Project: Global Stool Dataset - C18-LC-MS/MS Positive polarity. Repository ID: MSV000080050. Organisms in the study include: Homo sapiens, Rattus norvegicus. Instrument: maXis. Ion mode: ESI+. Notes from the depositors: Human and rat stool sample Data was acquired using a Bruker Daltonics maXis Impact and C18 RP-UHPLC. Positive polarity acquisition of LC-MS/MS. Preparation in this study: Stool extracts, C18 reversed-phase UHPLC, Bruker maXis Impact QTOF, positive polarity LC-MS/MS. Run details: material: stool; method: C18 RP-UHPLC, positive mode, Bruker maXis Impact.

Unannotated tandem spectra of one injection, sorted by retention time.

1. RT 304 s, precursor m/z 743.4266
strong (>30%): 740.892 740.398 133.083 177.113 481.265 217.102 741.398 287.153 349.182 221.135 137.057
medium (5-30%): 525.287 459.286 437.232 438.240 173.082 419.226 261.133

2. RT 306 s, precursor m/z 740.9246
strong (>30%): 133.085 525.289 243.118 437.238 481.261 479.469 134.090 239.146 569.315 328.131 304.973 305.154 737.281 113.059 301.154 155.079 177.113 602.202

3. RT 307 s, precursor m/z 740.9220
strong (>30%): 133.085 177.110 481.269 134.086 144.070 349.183 113.058 244.122 261.123 299.144
medium (5-30%): 243.136 195.122 569.308 199.100 394.203 639.363 371.274 244.162

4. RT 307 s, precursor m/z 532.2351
strong (>30%): 248.071 222.056 424.161 166.085 364.131
medium (5-30%): 514.223 272.072 396.162 370.141 256.116 273.078 409.229 334.127 393.190 371.139 203.073 135.081 437.238

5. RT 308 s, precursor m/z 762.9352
strong (>30%): 519.202 133.085 481.260 520.193 393.209 175.094
medium (5-30%): 525.282 349.182 243.128 331.168 178.109 130.067 221.134 261.129 447.729 287.150 438.246 463.239

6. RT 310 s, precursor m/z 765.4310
strong (>30%): 133.085 177.111 371.233
medium (5-30%): 155.067 763.432 139.075 113.059 762.412 595.327 762.912 157.082 136.078 520.199 277.156 227.097 463.255 569.308 519.197

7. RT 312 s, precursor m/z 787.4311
strong (>30%): 787.434
medium (5-30%): 784.913 177.112 133.085 261.124 221.138 481.262 785.410 375.200 177.147 217.100 784.425 176.099 269.137 369.140 199.093 535.802 237.116

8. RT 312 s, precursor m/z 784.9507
strong (>30%): 133.086 177.112 481.271 437.234 525.283 176.109 393.215 137.056 116.071 155.071 205.152 229.154 419.225 131.069 287.015 487.942 545.345 415.253

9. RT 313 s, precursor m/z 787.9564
strong (>30%): 133.086 180.099 784.414 287.138
medium (5-30%): 177.108 199.101 784.931 569.320 525.296 175.098 181.086 327.206 622.029 189.127 200.141 155.071 187.144 201.107

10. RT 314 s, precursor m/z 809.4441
strong (>30%): 809.440 806.426
medium (5-30%): 133.084 177.114 806.931 300.151 569.308 136.074 120.081 187.146 481.255 447.228 301.154 525.286 243.121 216.131 437.233 807.431

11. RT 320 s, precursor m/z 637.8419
strong (>30%): 229.152 226.117
medium (5-30%): 333.153 203.110 355.160 185.164 338.131 340.196 230.157 120.079 230.113 447.235 209.090 116.068 463.196 327.168 452.214 480.222

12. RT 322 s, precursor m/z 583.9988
strong (>30%): 343.164 133.085
medium (5-30%): 481.257 166.090 201.089 525.297 197.110 177.109 344.171 155.080 156.074 493.207 198.115 468.903 239.128 199.088 157.085 407.227

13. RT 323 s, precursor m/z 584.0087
strong (>30%): 343.163
medium (5-30%): 133.083 344.171 177.110 465.225 124.075 464.222 120.079 209.103 229.156 425.150 280.143 492.771 267.123 247.129 199.118 240.120 323.135

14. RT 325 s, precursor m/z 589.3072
strong (>30%): 343.169 344.169
medium (5-30%): 589.304 464.218 465.224 466.232 467.240 345.171
weak (<5%): 343.776 587.286 468.244 164.070

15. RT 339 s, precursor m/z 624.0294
strong (>30%): 622.028
medium (5-30%): 540.004 477.988 558.016
weak (<5%): 393.967 475.994 624.032 413.976 455.985 331.953 415.970

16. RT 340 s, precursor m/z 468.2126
strong (>30%): 345.143
medium (5-30%): 346.147 337.251 413.289 295.239 318.151 204.063 165.128 265.125 347.144 171.117 285.131 180.100 338.259 412.291 299.138 319.240 281.126

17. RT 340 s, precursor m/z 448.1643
strong (>30%): 142.006
medium (5-30%): 323.077 144.006 223.106 343.161 143.010 72.052 281.072 390.173 140.999 293.081 146.062 255.129 389.184 332.970 259.136 158.090 163.095

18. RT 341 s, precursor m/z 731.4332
strong (>30%): 263.139 227.173 356.217 199.179 264.144
medium (5-30%): 441.302 307.122 357.221 243.131 376.224 180.103 197.136 200.184 573.248 166.086 469.302 335.088 356.303

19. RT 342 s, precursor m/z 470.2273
strong (>30%): 345.142
medium (5-30%): 346.148 343.166 347.149 265.122 166.079 285.126 130.065 166.049 388.114 168.109
weak (<5%): 299.141 324.028 227.142 335.241 360.107 425.388 268.117

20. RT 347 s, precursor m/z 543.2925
strong (>30%): 419.217 297.159
medium (5-30%): 298.161 271.141 420.220 418.209 405.205 404.197 421.224 180.099 242.138 299.169 294.131 541.311 403.191 173.044 269.127 541.271

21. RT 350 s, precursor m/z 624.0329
strong (>30%): 622.028
medium (5-30%): 540.002 455.985 477.988 558.019
weak (<5%): 413.978 475.989 624.032 331.952 393.969 351.958 415.969

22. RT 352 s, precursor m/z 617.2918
strong (>30%): 465.219 540.010 464.211 462.202 463.206 585.269 419.211 404.199 360.194 290.155 214.114 459.175 140.070 346.188 335.172 585.279 299.133 386.983

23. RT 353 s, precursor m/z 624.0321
strong (>30%): 622.029
medium (5-30%): 540.006 477.989
weak (<5%): 558.016 393.970 475.992 455.987 331.951 413.973 624.038 541.005

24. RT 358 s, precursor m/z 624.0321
strong (>30%): 622.030
medium (5-30%): 540.005 477.989 558.016
weak (<5%): 475.994 393.970 413.974 624.028 415.971 455.982

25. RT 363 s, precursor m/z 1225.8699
strong (>30%): 373.273 355.262
medium (5-30%): 374.276 356.265 391.283 817.581
weak (<5%): 392.287 799.570 375.278 818.584 357.269 800.575 337.251

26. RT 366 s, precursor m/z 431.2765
strong (>30%): 431.277 429.259 144.044
medium (5-30%): 309.124 291.107 355.264 163.111 372.133 162.111 166.086 263.119 131.086 249.101 116.051 247.126 329.182 267.112 228.111

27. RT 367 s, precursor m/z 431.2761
strong (>30%): 431.276 144.042 166.085 309.125 429.253
medium (5-30%): 148.077 291.109 311.134 411.208 414.151 267.112 223.124 286.145 183.083 174.134 318.116 147.118 193.100

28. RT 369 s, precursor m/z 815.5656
strong (>30%): 355.262 389.267 371.256 373.272 353.246 407.279
medium (5-30%): 372.259 356.266 390.270 337.250 354.250 374.272 408.283 335.235 229.158 391.281
weak (<5%): 313.211 215.182

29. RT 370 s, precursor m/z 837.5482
strong (>30%): 431.275 429.260
medium (5-30%): 432.278 430.264 447.273 355.261 449.285 371.256 429.314 353.241 373.279 433.285 356.268
weak (<5%): 448.272 428.253 427.244 450.288 471.283

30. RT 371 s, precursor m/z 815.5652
strong (>30%): 355.261 371.259 389.268 407.280 372.266 373.273
medium (5-30%): 356.264 387.249 353.244 335.242 215.176 215.142 337.248 534.259 374.275 229.154 390.269 277.219

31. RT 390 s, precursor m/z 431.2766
strong (>30%): 431.278
medium (5-30%): 343.170 306.087 357.272 215.180 146.060 142.056 392.147 231.171 272.855 229.050 382.123 124.080 227.163 299.101 119.083 242.115 247.160

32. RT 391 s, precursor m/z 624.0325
strong (>30%): 622.030
medium (5-30%): 540.005 393.971 477.989
weak (<5%): 558.017 624.036 475.993 413.975 415.977 455.990 351.960 289.940

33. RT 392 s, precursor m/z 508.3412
strong (>30%): 508.341
medium (5-30%): 355.267 180.101 301.154 413.261 433.183 331.210 297.152 326.079 132.093 447.270 261.147 437.743 451.194 190.129 239.124 116.976 118.092

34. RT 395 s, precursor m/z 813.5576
strong (>30%): 353.249 371.260 389.270
medium (5-30%): 335.238 354.254 407.280 355.263 372.264 271.170 245.155 390.276 373.273 317.228 336.242
weak (<5%): 307.243 408.281 369.244 253.159

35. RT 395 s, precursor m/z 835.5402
strong (>30%): 429.264
medium (5-30%): 430.267 447.274 427.246 431.272
weak (<5%): 448.276 428.252 353.251 389.273 835.530

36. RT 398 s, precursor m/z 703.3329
strong (>30%): 578.251 455.179 454.172 453.168 579.253 701.319
medium (5-30%): 576.235 703.331 343.168 591.321 580.258 381.142 456.185 577.229 382.146 457.188 290.104 365.155

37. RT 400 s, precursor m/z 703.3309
strong (>30%): 578.250 579.250 453.161 455.180 454.167 701.322 290.107
medium (5-30%): 429.261 410.174 343.164 576.228 589.314 464.219 456.180 703.333 344.167 301.152 433.105

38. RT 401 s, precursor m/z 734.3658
strong (>30%): 432.204 307.121 430.189 305.107
medium (5-30%): 433.209 180.102 431.192 308.123 428.165 434.203 309.120 301.155 306.107 432.256 166.085 527.214 353.243 299.124

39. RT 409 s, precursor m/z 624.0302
strong (>30%): 622.029
medium (5-30%): 540.007 477.989 475.992
weak (<5%): 558.013 393.971 455.988 624.035 413.977 289.942 541.010

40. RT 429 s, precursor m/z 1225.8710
strong (>30%): 373.272 355.262 374.276
medium (5-30%): 356.265 817.580 818.582 391.283 799.570
weak (<5%): 392.282 337.253 781.559 375.274 819.593 357.267 800.573 319.237 409.278 245.154

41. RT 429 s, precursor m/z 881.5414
strong (>30%): 355.262 373.272 357.277
medium (5-30%): 356.265 374.275 358.280 371.256 391.279
weak (<5%): 337.250 375.285 247.164 195.137 319.242 353.246 338.248 356.308

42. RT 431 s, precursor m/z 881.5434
strong (>30%): 355.262 373.271 357.276
medium (5-30%): 356.264 374.275 358.279 371.257 337.249 339.269
weak (<5%): 161.131 375.283 245.153 319.238 391.279 215.181 159.118 195.133 229.195

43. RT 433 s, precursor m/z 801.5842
strong (>30%): 355.262 373.273
medium (5-30%): 356.265 374.275 357.272 337.250
weak (<5%): 319.242 247.168 245.156 213.160 273.186 320.244 371.255 372.251 161.129 261.189

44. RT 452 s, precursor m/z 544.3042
strong (>30%): 162.112
medium (5-30%): 163.113 341.187 485.231 383.198 349.147 193.087 217.159 485.342
weak (<5%): 159.122 496.201 544.299 161.874 513.719 425.177 542.307 343.100 107.085

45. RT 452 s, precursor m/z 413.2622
strong (>30%): 413.267
medium (5-30%): 159.114 313.215 371.205 181.122 291.688 275.108 217.132 253.187 123.117 332.148 161.131 165.089 129.067 145.102 177.998 355.256 105.067

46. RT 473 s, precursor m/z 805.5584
strong (>30%): 413.265
medium (5-30%): 415.278 414.271 355.265 416.274 415.332 286.348
weak (<5%): 413.112 297.175 390.966 412.180 479.230 573.267 164.067 269.209 522.142 665.289 173.086

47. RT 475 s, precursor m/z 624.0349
strong (>30%): 622.029
medium (5-30%): 540.005 558.015 477.991 475.999 393.969
weak (<5%): 415.970 624.040 331.956 413.978 541.005 351.962 455.989

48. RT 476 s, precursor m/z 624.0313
strong (>30%): 622.028
medium (5-30%): 540.006 455.985 477.990 475.993
weak (<5%): 413.977 624.036 393.971 558.014 415.969 541.007 331.954 329.958

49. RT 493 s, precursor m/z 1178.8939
strong (>30%): 357.279
medium (5-30%): 358.282 375.290 359.284
weak (<5%): 376.292 339.266 785.591

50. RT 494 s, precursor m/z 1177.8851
strong (>30%): 357.279
medium (5-30%): 358.281 375.288 359.285
weak (<5%): 339.265 376.294 393.301 247.172 785.600

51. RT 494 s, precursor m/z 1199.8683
strong (>30%): 415.281 416.284
medium (5-30%): 433.295 357.281 417.287 434.289
weak (<5%): 807.577 809.579

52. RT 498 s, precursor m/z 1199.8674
strong (>30%): 415.282
medium (5-30%): 416.285 807.575 433.291 808.577
weak (<5%): 417.289 434.295 809.577

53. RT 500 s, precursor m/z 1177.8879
strong (>30%): 357.280
medium (5-30%): 358.282 375.289 785.593 339.267
weak (<5%): 786.596 376.292 359.284 767.582

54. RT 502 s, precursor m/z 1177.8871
strong (>30%): 357.279
medium (5-30%): 358.282 375.289 785.593 339.268 786.597
weak (<5%): 376.292 359.284 393.299

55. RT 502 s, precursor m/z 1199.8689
strong (>30%): 415.282
medium (5-30%): 416.285 807.575 433.291 413.265 808.578
weak (<5%): 417.287 434.294 414.268 809.575

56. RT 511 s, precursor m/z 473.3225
strong (>30%): 473.320
medium (5-30%): 471.306 429.230 413.264 414.235 337.201 471.344 339.214 438.262 437.264 320.104 336.184 448.340 435.243 433.180 447.309 259.178 137.150

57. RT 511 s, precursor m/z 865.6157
strong (>30%): 473.321 474.325 471.303
medium (5-30%): 413.264 472.226 475.305 497.233 489.163 473.238 129.090 299.194 447.260 471.227 746.268 383.324 390.951 217.211 315.039

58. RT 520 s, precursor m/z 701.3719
strong (>30%): 701.373
medium (5-30%): 540.321 539.314 299.138 359.180 421.812 372.110 579.268 417.183 424.113 441.038 343.203 424.949 558.232 597.137 164.918 410.160 499.229

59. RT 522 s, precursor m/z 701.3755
strong (>30%): 701.372
medium (5-30%): 539.314 177.950 144.075 491.135 418.207 199.955 406.185 531.277 575.282 305.050 137.097 640.273 105.114 359.184 644.014 154.940 244.042

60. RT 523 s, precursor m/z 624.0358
strong (>30%): 622.028
medium (5-30%): 540.007 477.986 393.968 475.995
weak (<5%): 558.016 541.009 455.987 413.979 331.953 415.972 624.033 125.990

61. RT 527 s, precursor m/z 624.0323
strong (>30%): 622.029
medium (5-30%): 540.006 477.989
weak (<5%): 393.972 558.014 415.972 624.039 331.953 455.987 352.946 475.990 142.936 413.985 541.007

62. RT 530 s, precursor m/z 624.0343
strong (>30%): 622.029
medium (5-30%): 540.005 477.990 558.012
weak (<5%): 455.983 475.994 413.975 331.951 393.972 415.969 624.034 541.014

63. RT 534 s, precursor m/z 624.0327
strong (>30%): 622.028
medium (5-30%): 540.005 477.985 558.015
weak (<5%): 393.969 413.974 415.971 455.990 624.033 475.992 311.943 289.946

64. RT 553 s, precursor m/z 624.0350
strong (>30%): 622.029
medium (5-30%): 540.006 477.984 455.987
weak (<5%): 475.995 624.030 393.971 558.021 331.952 415.969 413.976 478.981

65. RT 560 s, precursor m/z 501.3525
strong (>30%): 501.354
medium (5-30%): 499.359 341.097 138.927 159.087 317.074 189.154 149.129 332.035 289.086 236.233 478.335 390.138 311.942 388.071 303.175 315.258 331.228

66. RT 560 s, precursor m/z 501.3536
strong (>30%): 501.354
medium (5-30%): 499.354 261.841 499.392 341.234 451.330 175.045 445.270 318.205 394.465 431.795 445.382 150.099 266.220 168.047 362.995 137.097 380.822

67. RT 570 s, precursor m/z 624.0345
strong (>30%): 622.029
medium (5-30%): 540.005 477.986
weak (<5%): 558.016 393.969 415.975 475.993 624.033 331.956 455.982 311.950 373.958 413.977 289.939 457.979

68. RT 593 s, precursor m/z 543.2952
strong (>30%): 253.132 180.101
medium (5-30%): 225.100 418.210 239.115 255.141 251.113 418.274 254.134 226.146 301.139 227.108 419.215 241.130 225.138 224.094 302.153 304.166

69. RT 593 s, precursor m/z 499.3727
strong (>30%): 415.255 451.266 499.378 433.262
medium (5-30%): 452.273 416.263 397.238 223.126 429.848 337.199 453.275 275.157 327.294 189.097 133.102 233.106 150.029 127.052

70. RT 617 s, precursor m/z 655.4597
strong (>30%): 355.193 337.182
medium (5-30%): 356.196 338.184 335.168 357.196 336.182 655.459 353.195 339.184 373.202
weak (<5%): 354.194 271.085 185.011

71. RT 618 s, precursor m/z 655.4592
strong (>30%): 355.193 337.182
medium (5-30%): 356.195 338.184 655.455 353.197 339.188 335.171 336.182
weak (<5%): 373.201 271.084 357.198 299.112 358.201 170.997 213.043 354.196 257.084

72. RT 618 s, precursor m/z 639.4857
strong (>30%): 357.231 339.220 375.242 321.210
medium (5-30%): 340.223 639.485 358.235 376.246 322.210 343.222 341.226 337.176 377.246
weak (<5%): 336.126 373.211 82.889 342.240 319.222

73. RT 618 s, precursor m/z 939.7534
strong (>30%): 639.487 357.231 640.489
medium (5-30%): 339.219 375.241 641.496 358.234
weak (<5%): 340.224 321.204 637.465 376.243 345.232

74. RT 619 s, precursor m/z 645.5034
strong (>30%): 345.236
medium (5-30%): 346.270 346.242 347.276 343.223
weak (<5%): 345.290 323.245 245.217 346.194 142.968 344.188 362.245 361.223 466.283 126.021 196.795 295.147 261.182
